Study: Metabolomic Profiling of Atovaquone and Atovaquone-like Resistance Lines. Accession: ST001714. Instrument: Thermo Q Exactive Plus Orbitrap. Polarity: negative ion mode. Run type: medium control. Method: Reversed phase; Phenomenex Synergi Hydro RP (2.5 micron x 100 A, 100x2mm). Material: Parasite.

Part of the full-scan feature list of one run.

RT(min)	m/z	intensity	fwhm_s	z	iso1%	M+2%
15.58	429.018	1.1e5	6	1	18	35
15.59	331.216	1.8e5	8	1	19	36
15.59	608.246	1.6e5	5	1	34	34
15.59	341.245	8.8e4	10	-	-	-
15.60	355.261	6.1e5	9	1	21	2
15.66	323.076	8.9e4	7	1	13	-
15.70	260.187	2.0e5	16	1	16	-
15.70	291.148	1.6e5	27	1	15	-
15.70	272.187	1.0e5	11	1	16	-
15.71	391.274	1.7e5	10	1	24	32
15.72	375.279	5.2e5	11	1	23	31
15.73	399.323	4.8e5	12	1	23	3
15.73	385.307	1.5e5	15	1	23	-
15.73	383.292	8.2e4	15	-	-	-
15.77	300.218	8.1e4	11	1	17	-
15.78	274.166	4.9e5	10	1	15	-
15.78	532.107	3.1e5	7	1	32	5
15.78	254.213	8.2e4	8	1	16	-
15.80	499.412	2.7e5	13	1	32	4
15.83	388.271	5.9e5	10	1	22	2
15.83	374.255	1.8e5	9	1	19	-
15.83	415.282	1.5e5	13	1	25	-
15.83	402.286	9.1e4	14	1	22	11
15.84	265.127	2.6e5	18	-	-	-
15.84	259.136	2.5e5	10	1	13	-
15.84	317.092	2.3e5	9	1	12	4
15.84	323.109	1.4e5	12	-	-	-
15.84	264.131	1.2e5	17	-	-	-
15.84	332.208	1.0e5	14	-	-	-
15.84	404.265	9.7e4	13	1	23	-
15.85	326.202	1.7e5	7	-	-	-
15.85	523.286	8.2e4	6	1	27	-
15.89	389.302	8.0e4	10	1	22	-
15.90	301.213	9.0e4	15	1	15	-
15.93	299.234	1.2e5	24	1	16	-
15.94	517.422	5.7e5	14	-	-	-
15.95	256.228	2.2e5	10	1	15	-
15.97	518.426	1.8e5	13	1	19	-
16.01	417.334	8.2e4	16	1	26	-
16.02	446.349	1.0e5	9	1	28	-
16.05	345.276	3.1e5	17	1	19	-
16.05	285.255	2.8e5	16	1	17	-
16.05	266.213	8.0e4	9	1	17	-
16.06	401.339	2.2e5	13	1	28	-
16.06	321.232	1.2e5	19	-	-	-
16.06	392.264	1.0e5	11	-	-	-
16.08	406.281	1.9e5	10	1	21	-
16.08	377.294	1.1e5	16	1	19	-
16.08	255.085	8.2e4	7	1	10	-
16.09	282.148	2.3e5	10	1	12	29
16.12	274.202	1.7e5	12	1	16	-
16.13	268.228	3.6e5	9	1	18	-
16.18	287.198	2.4e5	24	1	15	-
16.18	263.153	2.0e5	13	1	14	34
16.18	270.244	1.5e5	9	1	17	-
16.18	387.287	9.6e4	12	1	24	-
16.24	259.166	2.9e5	12	1	12	-
16.24	295.143	1.4e5	16	-	-	-
16.27	290.197	8.8e4	45	-	-	-
16.29	252.137	9.3e4	10	1	12	30
16.33	254.140	1.7e5	9	1	15	-
16.33	429.297	9.5e4	7	1	30	-
16.33	472.303	8.2e4	7	1	23	-
16.34	294.133	6.0e5	8	1	14	-
16.34	318.154	5.2e5	8	1	12	2
16.34	425.266	3.2e5	6	1	23	3
16.34	317.157	2.4e5	8	1	9	26
16.34	372.239	1.6e5	8	1	20	-
16.34	441.297	1.2e5	10	1	24	-
16.34	447.248	9.4e4	6	1	25	-
16.34	270.088	9.4e4	9	1	12	31
16.35	370.119	9.2e4	9	1	17	-
16.39	302.153	8.2e4	10	1	18	38
16.42	326.197	3.7e5	10	1	19	-
16.42	302.197	2.2e5	16	1	14	-
16.43	324.254	2.4e5	8	1	20	-
16.43	280.132	1.3e5	11	1	12	31
16.43	278.176	1.3e5	8	1	19	-
16.50	260.187	1.2e5	16	1	15	-
16.51	270.171	9.7e4	25	1	16	-
16.51	377.294	8.7e4	10	-	-	-
16.54	277.132	1.4e5	8	1	15	33
16.55	392.264	1.1e5	6	-	-	-
16.56	385.039	1.1e5	7	1	21	-
16.56	250.181	9.5e4	8	1	17	-
16.60	445.365	9.9e4	10	1	26	-
16.60	368.242	9.6e4	12	1	16	-
16.61	405.283	3.7e5	22	-	-	-
16.61	268.192	1.1e5	10	1	17	-
16.61	460.365	8.3e4	21	-	-	-
16.63	601.516	3.2e5	7	1	37	8
16.63	284.187	2.9e5	11	1	17	-
16.63	503.387	1.7e5	8	1	30	-
16.64	459.380	5.8e5	8	1	26	4
16.64	336.231	1.4e5	12	1	20	35
16.67	382.258	3.1e5	11	1	25	-
16.67	544.433	1.4e5	8	1	31	7
16.67	373.307	9.2e4	18	1	24	-
16.68	397.307	1.1e5	11	1	26	-
16.69	303.192	1.9e5	12	-	-	-
